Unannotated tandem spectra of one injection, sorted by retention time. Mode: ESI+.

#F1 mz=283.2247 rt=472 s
mz	Intensity
283.225	100.0
281.265	29.1
150.027	18.8
264.237	9.7
151.159	6.6
155.043	5.7
153.132	5.5
249.255	5.3
263.241	5.3
123.116	5.1
221.188	5.0
267.126	5.0
281.185	4.8
151.035	4.7
241.246	4.3

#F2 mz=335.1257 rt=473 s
mz	Intensity
335.126	100.0
333.168	80.9
333.207	22.0
332.333	17.0
333.340	16.3
293.177	15.4
149.060	15.0
319.327	13.4
319.275	12.1
215.064	11.9
177.166	10.4
320.262	10.4
333.313	10.4
317.229	9.7
210.043	8.6
225.131	8.6

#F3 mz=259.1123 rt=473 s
mz	Intensity
259.112	100.0
105.033	35.0
181.065	33.7
153.071	22.1
152.064	12.4
182.071	7.3
257.250	6.1
106.040	5.4
241.120	4.1
136.126	3.9
144.084	3.9
159.130	3.6
111.119	3.5
257.169	3.4
239.238	3.2
248.118	3.2
257.122	3.2
109.104	2.9
163.074	2.8
157.099	2.7
218.126	2.5

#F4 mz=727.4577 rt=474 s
mz	Intensity
727.458	100.0
184.074	8.2
449.235	7.9
337.683	6.7
471.304	6.4
287.149	5.7
337.107	4.7
453.269	4.4
451.198	4.3
381.208	4.2

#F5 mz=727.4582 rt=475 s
mz	Intensity
727.460	100.0
184.068	9.0
280.690	8.7
335.123	6.0
377.209	5.7
402.251	5.6
252.106	5.3
301.149	5.2
471.298	5.1
724.480	5.1
175.056	5.0
351.155	5.0
337.109	4.8
419.185	4.7
375.236	4.6
242.101	4.4
387.265	4.3
413.181	4.3
425.257	4.2
136.060	4.1
517.269	4.1
363.198	4.0

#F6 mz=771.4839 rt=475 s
mz	Intensity
771.483	100.0
184.072	11.0
207.217	7.4
399.229	6.9
745.802	6.9
407.188	6.8
768.584	6.4
460.275	5.2
377.268	4.7
767.538	4.7
530.346	4.3

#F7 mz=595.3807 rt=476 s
mz	Intensity
595.380	100.0
301.142	42.2
315.232	15.6
184.074	13.7
321.241	10.9
230.114	9.3
302.146	8.3
593.352	8.3
318.214	8.0
231.167	7.2
345.073	6.9
429.258	6.9
317.213	6.7
213.101	6.6
149.058	6.5
171.098	6.4
338.106	6.4
438.250	6.4
160.120	6.3
319.221	6.3
532.894	6.1
303.151	6.0

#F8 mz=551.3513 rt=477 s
mz	Intensity
551.354	100.0
301.144	16.5
412.741	11.8
184.072	11.3
414.249	9.6
273.169	7.7
302.149	7.1
450.745	7.0
277.084	5.9
306.181	5.6
215.090	5.5
148.060	5.3
128.863	5.2
171.067	5.2
343.269	5.2
273.144	5.1
112.078	5.1
261.111	4.5
549.806	4.4
136.066	4.3
413.734	4.2
156.076	4.0

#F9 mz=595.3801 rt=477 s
mz	Intensity
595.380	100.0
337.105	13.3
301.145	13.2
319.220	7.7
184.071	7.0
155.069	6.8
509.275	6.6
321.239	5.6
243.125	5.1
338.105	5.1
553.292	4.7
283.223	4.3
302.145	4.3
317.209	4.3
317.111	4.1
333.163	4.1
593.375	4.0
104.108	3.7
326.094	3.7
490.331	3.6
121.852	3.4
534.415	3.4

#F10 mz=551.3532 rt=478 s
mz	Intensity
551.356	100.0
301.140	12.5
283.221	9.4
209.185	8.6
184.078	8.5
199.095	5.7
311.241	5.5
548.377	5.2
445.802	4.9
273.124	4.8
549.303	4.7
303.133	4.4
332.902	4.2
185.069	4.1
186.131	4.0
127.043	3.9
403.253	3.7
282.072	3.7
319.121	3.7
338.170	3.7
365.181	3.7
404.796	3.7

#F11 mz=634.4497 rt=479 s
mz	Intensity
634.454	100.0
618.433	30.8
337.108	25.1
184.075	23.5
617.421	22.6
397.197	19.0
355.214	18.6
301.147	15.8
338.097	15.8
359.219	15.6
577.301	15.4
630.202	15.4
121.063	14.9
477.578	14.5
367.298	14.0
404.268	14.0
630.327	13.8
451.257	13.6
353.194	13.4
524.144	13.4
282.202	12.9
307.163	12.9

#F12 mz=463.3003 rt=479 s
mz	Intensity
463.302	100.0
461.277	11.7
253.181	9.4
209.194	9.0
133.067	7.5
262.145	7.2
184.080	6.7
185.101	6.7
460.793	6.6
242.100	6.5
275.151	6.5
218.203	6.4
210.116	6.2
253.213	6.2
379.093	6.2
227.201	5.7
156.076	5.5
301.150	5.4
420.196	5.3
95.084	5.2
259.168	5.0
293.296	4.9

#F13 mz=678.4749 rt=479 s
mz	Intensity
678.475	100.0
247.207	26.8
661.455	24.8
365.138	24.6
243.119	20.1
337.106	19.5
184.071	18.8
291.241	17.7
177.111	14.2
194.049	13.9
492.297	13.3
471.349	13.0
147.081	12.8
355.135	12.8
209.197	12.6
467.273	12.6
419.183	12.4
338.109	11.7
401.231	11.7
637.353	10.8
662.455	10.6
403.249	10.4

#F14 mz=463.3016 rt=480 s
mz	Intensity
463.303	100.0
209.190	17.9
184.072	9.0
175.042	7.1
255.169	6.4
320.722	5.2
357.271	5.0
157.082	4.8
392.755	4.8
360.726	4.5
229.070	4.4
366.312	4.4
400.200	4.4
210.200	4.4
416.905	4.4
425.289	4.1
199.090	4.1
245.154	4.1
156.083	3.9
448.337	3.8
292.305	3.8
460.759	3.6

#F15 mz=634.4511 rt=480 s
mz	Intensity
634.453	100.0
617.425	51.4
184.070	25.2
618.418	19.0
221.136	18.6
247.207	16.6
333.159	13.4
162.117	12.9
381.723	12.9
465.714	11.8
160.128	11.4
256.894	11.2
257.242	11.0
369.184	10.9
159.002	10.7
421.678	10.5
423.258	10.3
133.089	9.8
631.753	9.4
331.293	9.2
199.093	8.7
353.191	8.3

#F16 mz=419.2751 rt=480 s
mz	Intensity
209.190	100.0
419.275	66.3
210.192	21.0
191.178	8.1
215.077	5.2
211.172	4.9
113.097	4.8
417.195	4.6
219.103	4.0
184.076	4.0
339.213	4.0
205.098	3.7
239.135	3.6
161.869	3.6
397.661	3.5
409.761	3.5
123.049	3.4
258.145	3.4
359.798	3.4
105.038	3.4
163.074	3.3
107.083	3.3

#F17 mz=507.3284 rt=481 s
mz	Intensity
507.330	100.0
301.141	20.2
184.072	8.3
104.107	4.7
421.220	3.5
209.190	3.2
381.195	3.2
301.178	3.1
302.145	2.7
124.998	2.5
435.232	2.3
365.304	2.1
463.301	2.0
223.211	1.9
299.159	1.9
259.117	1.8
286.189	1.7
126.065	1.7
200.100	1.6
330.179	1.5
434.272	1.5
472.770	1.5

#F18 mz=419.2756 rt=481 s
mz	Intensity
209.191	100.0
419.276	62.5
210.195	22.5
95.084	6.4
113.096	5.5
139.108	4.6
299.127	3.9
333.167	3.7
284.161	3.3
251.132	3.2
107.082	3.2
156.111	3.2
334.679	3.1
321.274	2.8
184.075	2.6
209.154	2.6
211.171	2.6
400.282	2.5
293.141	2.5

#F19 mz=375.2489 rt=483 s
mz	Intensity
375.251	100.0
373.318	19.0
163.082	9.1
373.275	8.7
359.307	7.7
148.123	7.4
357.230	7.4
283.261	7.2
217.088	7.1
175.088	7.0
124.048	6.7
307.160	6.7
373.176	6.2
315.196	5.7
354.269	5.1
209.195	4.6

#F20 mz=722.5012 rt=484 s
mz	Intensity
722.500	100.0
247.204	29.4
175.115	26.8
511.308	26.0
402.263	22.7
467.337	22.7
653.682	22.7
366.099	22.3
462.265	22.3
705.479	22.3
359.217	21.9
194.060	21.6
513.262	21.6
653.850	21.2
147.080	18.2
337.101	17.5
371.267	17.5
386.189	17.1
519.318	17.1
719.422	16.7
415.219	16.4
135.080	16.0

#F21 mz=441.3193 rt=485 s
mz	Intensity
231.173	100.0
232.176	28.3
249.183	25.6
315.181	21.8
209.188	11.3
441.325	10.9
209.119	9.3
235.167	9.1
121.065	7.1
165.093	7.0
250.189	6.0
230.113	5.5
233.189	5.4
247.205	5.0
231.138	4.7
233.150	4.6
168.112	4.5
317.259	4.4
397.003	4.4
235.131	4.2
119.087	4.1
259.169	4.1

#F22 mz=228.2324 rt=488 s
mz	Intensity
228.233	100.0
226.191	9.9
163.083	9.3
136.121	6.4
163.052	6.4
153.128	6.3
208.134	6.1
181.799	6.0
135.121	5.9
211.094	5.9
143.080	5.7
169.199	4.5
191.177	4.3

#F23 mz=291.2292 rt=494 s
mz	Intensity
291.231	100.0
289.214	42.8
105.068	35.3
173.130	26.6
257.187	25.4
150.130	25.0
275.141	25.0
159.122	23.8
191.110	23.4
233.112	23.4
152.109	22.6
231.170	22.6
268.179	21.4
251.199	21.0
168.140	20.2
107.086	19.4
289.169	19.0
262.252	17.9
276.259	16.7
289.253	16.7
124.082	16.3
149.131	16.3

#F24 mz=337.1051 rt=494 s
mz	Intensity
337.105	100.0
335.181	10.8
335.257	5.0
319.263	3.7
193.164	3.2
208.114	3.1
139.061	3.0
195.181	3.0
299.184	2.2
294.185	2.1
335.126	2.0

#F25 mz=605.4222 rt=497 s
mz	Intensity
605.422	100.0
337.102	14.5
184.076	13.1
333.170	9.4
323.257	8.4
309.280	8.1
321.238	7.7
284.267	7.4
194.049	7.0
506.653	6.5
283.260	6.4
317.244	6.3
349.170	6.1
291.232	6.0
445.252	5.9
384.315	5.8
279.064	5.7
373.232	5.7
297.240	5.4
327.233	5.3
315.149	5.1
261.109	4.7

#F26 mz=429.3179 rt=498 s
mz	Intensity
429.320	100.0
223.206	36.4
209.190	15.6
211.077	12.5
395.297	11.2
224.204	10.1
176.861	9.4
193.122	9.4
207.101	9.4
410.252	8.8
312.220	8.4
82.007	8.2
221.192	7.6
244.122	7.5
426.228	7.5
124.999	6.8
427.332	6.6
357.230	6.5
181.157	6.3
210.196	5.8
223.095	5.8
174.134	5.7

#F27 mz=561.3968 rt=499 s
mz	Intensity
561.397	100.0
337.112	11.8
323.259	5.9
223.204	5.6
324.260	5.3
184.077	5.1
403.237	4.9
190.108	4.2
338.109	4.0
559.438	4.0
151.039	3.8
94.072	3.4
297.104	3.4
335.165	3.3
301.147	3.3
309.280	3.2
544.391	3.2
543.383	3.0
297.235	2.9
559.380	2.8
222.141	2.8
559.630	2.7

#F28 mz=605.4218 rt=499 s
mz	Intensity
605.422	100.0
184.071	17.7
333.169	16.0
297.240	14.8
337.103	14.4
124.998	13.4
294.255	10.3
375.247	10.3
383.218	9.9
337.205	9.1
381.254	7.7
359.224	7.2
321.243	7.0
341.192	6.8
351.235	6.2
309.279	5.9
311.193	5.9
331.227	5.6
361.178	5.6
307.260	5.3
318.215	5.3
365.146	5.3

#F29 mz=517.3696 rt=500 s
mz	Intensity
517.371	100.0
297.241	89.3
298.244	11.6
293.246	10.6
238.046	10.0
223.207	8.4
292.260	7.1
195.003	6.9
295.231	6.7
488.302	5.2
184.076	4.7
293.188	4.6
309.279	4.3
293.300	3.9
125.002	3.8
299.237	3.6
504.614	3.5
145.103	3.5
375.165	3.5
395.301	3.4
499.371	3.4
406.262	3.3

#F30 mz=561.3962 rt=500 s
mz	Intensity
561.397	100.0
337.109	27.3
297.239	22.5
277.138	9.7
298.251	9.3
357.182	9.3
224.220	8.5
339.181	8.5
421.294	7.9
102.099	7.3
289.252	7.3
493.807	7.3
420.274	7.1
412.272	6.9
559.338	6.9
333.135	6.7
512.381	6.7
136.065	6.6
255.087	6.6
275.262	6.6
288.126	6.6
544.391	6.6

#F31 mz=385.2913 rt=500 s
mz	Intensity
385.292	100.0
144.077	17.8
366.304	15.5
184.073	10.9
327.266	10.1
227.088	9.0
132.963	7.9
155.109	7.4
219.018	7.3
336.209	7.3
351.255	7.3
162.084	7.1
363.318	7.0
136.065	6.6
298.253	6.1
383.157	6.0
383.306	5.7
223.203	5.5
270.285	5.0
303.130	5.0
245.189	4.9
371.308	4.9

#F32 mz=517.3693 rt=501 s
mz	Intensity
297.241	100.0
517.370	41.3
298.244	11.0
292.261	8.5
223.205	6.5
294.280	6.4
488.308	4.8
292.230	4.8
293.254	4.3
195.001	3.4
238.043	3.0
310.280	3.0
176.993	2.9
309.277	2.8
290.201	2.6
299.194	2.6
275.200	2.4
293.186	2.2
295.223	2.2
247.173	2.1
221.146	2.1

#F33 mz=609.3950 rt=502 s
mz	Intensity
609.393	100.0
337.105	30.5
184.073	25.2
297.241	20.5
333.164	20.1
321.246	14.7
339.111	12.5
391.283	12.1
185.074	11.0
223.204	10.8
606.422	10.8
367.767	9.7
145.854	9.0
189.127	8.8
597.297	8.6
349.178	8.5
578.218	8.5
331.217	8.2
352.192	8.2
379.751	8.2
425.344	8.2
269.196	8.1

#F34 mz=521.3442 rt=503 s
mz	Intensity
297.241	100.0
521.344	83.2
223.206	26.7
301.143	26.1
298.243	25.1
299.159	18.3
238.043	15.4
195.004	14.7
245.186	13.1
150.068	12.7
104.106	11.5
488.309	10.3
240.200	9.2
239.200	8.5
300.230	7.6
311.256	7.3
299.239	6.8
408.790	6.2
518.985	5.9
518.366	5.9
234.133	5.6
413.221	5.6

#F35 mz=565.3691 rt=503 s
mz	Intensity
565.370	100.0
297.240	38.0
563.339	23.0
136.063	14.3
223.204	10.6
194.050	10.4
298.245	9.8
337.102	9.8
346.240	9.5
169.107	8.8
499.711	8.8
277.216	8.7
105.072	8.0
303.271	8.0
184.072	7.8
277.164	7.8
562.405	7.8
300.095	6.4
290.138	6.3
423.792	6.3
545.329	6.0
294.281	5.9

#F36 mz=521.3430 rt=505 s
mz	Intensity
297.240	100.0
521.343	41.5
298.245	18.5
301.140	11.0
184.071	5.8
488.303	4.9
519.241	4.4
153.121	4.4
519.352	4.1
301.212	4.0
490.346	3.8
311.253	3.7
258.116	3.6
333.301	3.5
487.362	3.5
156.103	3.5
374.752	3.4
136.061	3.4
275.173	3.4
299.243	3.4
498.520	3.3
281.243	3.3

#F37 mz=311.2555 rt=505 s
mz	Intensity
311.255	100.0
237.113	41.6
309.241	29.4
255.126	16.7
309.280	16.0
209.117	14.8
238.109	11.2
153.055	10.4
137.132	9.0
140.073	8.8
160.047	8.0
291.267	7.9
181.126	7.7
191.106	7.7
133.069	7.6
164.154	7.5
170.074	7.5
105.072	7.4
229.052	7.4
221.223	6.7
293.174	6.5
256.128	6.2

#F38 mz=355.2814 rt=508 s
mz	Intensity
355.282	100.0
200.126	21.2
313.288	14.9
331.300	14.7
182.117	12.2
332.304	11.2
155.105	11.0
353.270	10.5
136.113	9.2
271.272	8.8
296.093	8.8
333.214	8.4
144.048	8.1
159.114	7.4
239.205	7.0
338.343	6.8
295.278	6.3
295.311	6.0
340.355	5.6
335.319	5.4

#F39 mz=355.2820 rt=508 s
mz	Intensity
355.282	100.0
331.301	20.3
182.120	18.5
333.302	12.5
200.125	10.0
332.300	9.0
353.216	8.8
353.246	8.5
97.049	7.0
286.222	6.9
315.184	6.9
239.201	5.8
269.211	5.8
243.127	5.7
124.999	4.8
321.311	4.7
109.104	4.6
314.293	4.5
259.179	4.4
339.221	4.3

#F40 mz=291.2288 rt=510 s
mz	Intensity
126.090	100.0
277.193	82.4
124.081	61.4
289.217	60.8
289.247	60.8
289.145	56.2
262.255	55.6
276.271	50.3
289.184	50.3
271.205	48.4
163.114	41.8
113.137	41.2
249.138	41.2
269.180	39.2
201.122	38.6
268.187	38.6
248.185	37.9
69.039	37.3
219.173	36.6
122.093	35.3
169.027	30.7
235.210	30.1

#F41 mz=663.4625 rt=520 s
mz	Intensity
663.463	100.0
311.258	33.4
388.246	23.1
383.212	10.5
357.239	9.2
313.163	8.9
379.220	8.8
389.247	8.8
76.976	8.5
249.097	8.5
337.110	8.5
544.838	8.4
367.149	8.2
532.032	8.2
375.272	7.2
194.049	6.9
223.208	6.9
194.120	6.8
184.075	6.5
342.181	6.3
357.176	6.3
244.129	6.2

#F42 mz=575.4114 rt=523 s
mz	Intensity
575.413	100.0
311.255	52.0
297.239	17.6
184.075	15.0
312.262	13.9
337.107	9.4
573.334	9.1
325.224	8.5
289.269	8.3
427.361	8.3
357.150	7.7
338.109	7.1
356.279	7.1
352.203	6.9
289.102	6.6
328.232	6.2
335.186	5.8
457.304	5.8
362.200	5.2
341.236	5.0

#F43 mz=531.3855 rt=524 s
mz	Intensity
311.255	100.0
531.388	87.7
312.261	15.5
237.223	9.9
184.073	8.7
156.079	8.5
513.377	8.5
238.131	8.2
451.214	7.9
529.368	7.9
349.234	7.4
392.337	7.4
107.088	7.0
504.243	7.0
345.265	6.9
529.321	6.6
417.284	6.4
104.106	6.1
195.012	5.7
168.074	5.6
182.187	5.6
297.236	4.8

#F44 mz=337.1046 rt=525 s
mz	Intensity
337.105	100.0
317.287	10.6
293.185	9.3
281.245	9.1
335.293	8.9
334.283	8.4
233.214	7.4
320.293	7.2
295.228	7.1
177.097	7.0
210.142	7.0
149.095	6.9
301.296	6.0
321.290	5.9
319.262	5.7
335.256	5.6
275.198	5.5
299.160	5.0
319.293	4.6
335.169	4.6

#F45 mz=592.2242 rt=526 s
mz	Intensity
311.256	100.0
184.073	23.4
312.262	21.8
302.174	13.4
301.142	13.2
313.265	11.0
305.252	9.6
452.394	9.2
391.211	8.8
529.128	8.5
309.245	8.1
590.388	8.1
592.224	7.6
297.243	7.3
289.176	6.8
589.306	6.8
573.505	6.6
408.319	6.1
173.078	5.9
345.239	5.8
569.215	5.8
301.214	5.6

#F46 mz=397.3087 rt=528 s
mz	Intensity
397.314	100.0
351.266	38.4
269.225	29.5
199.207	29.2
107.082	28.2
395.248	26.9
212.211	23.6
363.312	20.7
238.138	20.3
251.182	19.3
132.966	19.0
173.098	19.0
189.089	17.7
395.351	16.4
105.071	15.7
143.093	15.7
184.074	15.7
241.192	15.7
352.278	15.7
357.288	15.7
237.165	15.1
337.286	14.8

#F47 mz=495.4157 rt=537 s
mz	Intensity
259.204	100.0
260.207	30.0
237.225	7.0
184.074	6.3
258.193	5.0
277.213	4.3
493.277	3.7
261.144	3.6
168.078	3.6
257.190	3.1
455.313	2.7
61.047	2.6
147.125	2.5
265.197	2.4
125.007	2.4
327.683	2.4
477.310	2.4
115.032	2.3
328.703	2.3
133.110	2.3
181.027	2.3
439.317	2.3

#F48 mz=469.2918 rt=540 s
mz	Intensity
237.222	100.0
469.292	21.9
231.173	10.4
111.081	6.1
260.207	4.1
259.203	4.1
467.365	3.3
167.138	3.1
237.140	3.1
230.100	3.0
467.414	2.9
193.202	2.8
340.742	2.8
235.178	2.8
233.107	2.6
255.236	2.4
344.231	2.2
144.079	2.1

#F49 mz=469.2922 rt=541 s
mz	Intensity
237.222	100.0
469.294	29.2
343.221	8.9
111.084	7.1
467.300	6.9
238.226	5.2
451.324	4.9
135.122	4.4
321.699	4.3
259.204	4.2
233.115	3.9
121.099	3.7
231.178	3.6
184.076	3.5
223.087	3.0
235.204	2.7
233.075	2.5
219.215	2.4

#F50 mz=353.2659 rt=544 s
mz	Intensity
338.343	100.0
331.303	24.2
353.265	21.8
321.313	17.4
351.224	10.7
333.272	9.2
351.290	8.9
313.297	8.4
332.307	8.4
339.345	6.0
221.225	6.0
349.305	6.0
109.100	5.3
337.243	5.2
333.300	5.1
312.234	5.0
316.282	4.9
331.351	4.9
223.215	4.9
151.076	4.7
193.165	4.6
170.157	4.5

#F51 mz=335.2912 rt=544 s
mz	Intensity
333.166	100.0
333.246	23.4
240.235	17.3
319.306	15.6
95.082	14.9
333.276	14.0
149.057	11.5
317.285	11.5
193.164	11.1
145.005	10.7
261.211	10.7
101.003	10.4
321.317	10.2
295.162	9.8
317.258	9.5
147.126	9.3
303.301	9.3
297.220	8.7
315.260	8.5
149.132	7.6
293.230	7.6

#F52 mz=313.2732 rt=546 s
mz	Intensity
311.255	100.0
209.117	48.2
237.112	38.7
149.061	21.0
255.118	19.7
105.034	19.3
313.277	19.2
153.053	18.9
273.222	17.1
111.115	14.8
97.100	14.5
181.123	11.9
293.287	11.9
238.117	11.6
297.279	11.2
191.108	10.2
293.179	10.2
295.301	10.0
125.129	9.4
275.210	9.3
183.139	8.9
121.120	8.7

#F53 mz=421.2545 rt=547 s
mz	Intensity
421.256	100.0
201.091	13.3
171.139	11.3
346.249	7.2
398.896	7.2
419.277	6.8
300.294	6.6
311.750	6.6
404.384	6.6
309.136	6.5
234.149	6.1
149.026	5.5
153.058	5.5
418.301	5.5
419.202	5.0
173.129	4.9
353.268	4.5

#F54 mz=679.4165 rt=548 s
mz	Intensity
679.421	100.0
337.109	20.3
184.072	11.6
333.164	10.3
375.242	10.2
677.476	9.2
419.211	8.8
351.737	8.1
429.256	7.8
291.211	7.5
247.177	7.4
348.670	7.2
546.827	7.2
345.199	7.0
364.726	7.0
407.301	7.0
421.252	6.9
365.263	6.6
677.845	6.6
353.269	5.8
325.200	5.1
413.232	5.1

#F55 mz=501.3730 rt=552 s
mz	Intensity
251.238	100.0
501.378	38.9
252.240	38.6
184.074	15.7
249.223	10.2
136.061	7.6
253.215	7.5
249.185	7.1
125.098	6.8
252.204	5.7
177.168	5.7
254.141	5.6
499.395	5.6
251.196	4.7
155.102	4.2
297.262	4.1
227.028	4.0
229.108	4.0
387.753	4.0
67.879	3.9
158.058	3.8
251.062	3.8

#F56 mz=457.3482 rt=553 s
mz	Intensity
457.349	100.0
251.239	29.6
209.191	24.9
209.158	11.6
317.234	11.0
455.311	11.0
107.090	9.6
365.273	9.3
237.220	8.6
160.062	7.9
167.185	7.9
109.107	7.8
203.106	7.8
372.304	7.8
436.298	7.5
416.279	7.4
443.346	6.9
184.075	6.2
252.241	6.2
223.202	5.8
454.338	5.4
143.079	5.2

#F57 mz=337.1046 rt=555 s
mz	Intensity
337.106	100.0
335.220	48.3
335.290	10.4
317.286	9.7
121.098	6.3
335.120	6.1
319.288	5.3
171.063	5.0
251.240	4.6
138.067	4.2
293.173	3.8

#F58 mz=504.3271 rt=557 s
mz	Intensity
251.238	100.0
504.329	46.6
252.243	21.7
465.298	15.7
184.074	12.3
251.114	9.0
501.303	8.6
447.287	8.3
430.285	8.2
144.080	7.9
327.655	7.8
342.143	7.4
111.082	7.3
194.046	7.3
210.961	7.3
365.669	7.3
192.940	7.2
249.113	7.2
275.266	7.2
443.312	7.2
161.060	7.1
190.131	7.1

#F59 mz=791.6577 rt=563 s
mz	Intensity
184.074	100.0
791.654	8.0
168.079	7.4
185.075	6.3
337.104	6.2
605.546	6.1
788.625	4.9
104.106	4.6
124.999	3.5
267.212	3.1
505.324	3.1
504.321	3.1
732.469	3.1
789.634	3.1
788.585	3.0
111.116	2.9
784.790	2.9
391.283	2.6
606.547	2.2
184.135	2.1
353.286	2.1
607.554	2.1

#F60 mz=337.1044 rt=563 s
mz	Intensity
337.104	100.0
335.215	18.5
321.310	7.1
135.111	6.5
278.244	5.8
335.252	5.7
275.300	5.5
302.894	5.0
335.296	5.0
192.139	4.9
244.081	4.8
293.180	4.3
249.149	4.1
299.157	3.9
203.117	3.8
319.307	3.7
207.206	3.4
335.170	3.4

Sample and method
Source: Tunicata
Mass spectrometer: Bruker Maxis qTOF
Preparation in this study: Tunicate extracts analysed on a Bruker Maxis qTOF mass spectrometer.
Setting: South Africa marine collection
Material: tunicate extract
Method: Bruker Maxis qTOF
Study: South African Tunicate Collection
